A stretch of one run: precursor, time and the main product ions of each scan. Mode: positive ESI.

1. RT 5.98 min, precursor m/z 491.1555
105.034 61
106.037 5
149.060 94
150.063 10
160.991 8
179.001 10
197.013 12
215.023 14
249.044 5
267.055 11
285.065 12
334.097 100
335.100 12
371.081 21
372.084 5
389.092 12
475.108 47
476.111 14

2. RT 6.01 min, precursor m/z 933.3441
373.227 7
469.049 12
619.227 100
620.231 33
621.230 11
637.237 12
638.240 4
669.334 8
670.336 3

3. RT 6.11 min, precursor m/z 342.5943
81.069 4
105.034 100
106.036 9
109.064 6
119.082 4
145.017 4
149.059 29
150.064 6
160.991 6
163.076 47
179.001 15
197.011 19
215.022 22
229.078 4
249.044 6
267.052 11
283.028 4
285.063 12

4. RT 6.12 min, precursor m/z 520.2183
99.044 4
105.033 16
149.060 100
150.063 9
184.073 51
185.076 4
193.086 8
271.074 3
333.095 4
337.107 5
403.140 4

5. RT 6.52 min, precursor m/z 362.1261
105.033 100
106.036 7
160.991 5
163.074 69
164.078 6
179.001 7
197.011 9
215.021 9

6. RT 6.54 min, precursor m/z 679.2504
337.104 100
338.107 23
365.135 62
366.138 14

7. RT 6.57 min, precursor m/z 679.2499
337.103 100
338.106 19
339.112 4
365.135 60
366.136 14
676.395 8
676.904 5

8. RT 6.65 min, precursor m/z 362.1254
105.033 100
106.036 6
160.990 7
163.074 69
164.078 6
179.000 8
197.010 10
215.021 11

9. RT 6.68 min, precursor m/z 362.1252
105.000 3
105.033 100
106.036 6
160.990 6
163.074 69
164.077 6
179.000 8
197.011 11
215.021 11

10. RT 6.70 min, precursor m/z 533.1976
105.033 87
106.036 7
160.990 7
163.074 100
164.077 12
179.000 9
197.011 10
215.021 12
301.107 23
319.047 6
362.125 44
381.099 21
399.109 50
400.112 12
503.135 82
504.138 28
521.144 24
522.150 7

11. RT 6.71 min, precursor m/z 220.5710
77.038 19
81.032 4
95.047 14
105.033 100
106.034 4
147.982 6
153.990 4
160.990 46
163.073 4
165.992 7
179.000 46
180.997 4
184.004 9
197.010 62
202.012 7
215.021 59
216.025 4

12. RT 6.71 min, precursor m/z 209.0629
77.037 14
91.058 6
95.049 6
98.059 6
105.033 100
123.080 7
147.982 6
149.059 17
154.075 5
160.989 28
165.990 10
179.000 41
184.001 12
197.010 46
202.014 11

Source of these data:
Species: Homo sapiens
MS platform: maXis
Method: C18 RP-UHPLC, positive mode, Bruker maXis
Clinical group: preterm infant
Material: infant stool
Dataset: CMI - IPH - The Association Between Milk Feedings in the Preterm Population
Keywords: human, preterm infant, breastmilk, fecal, IPH
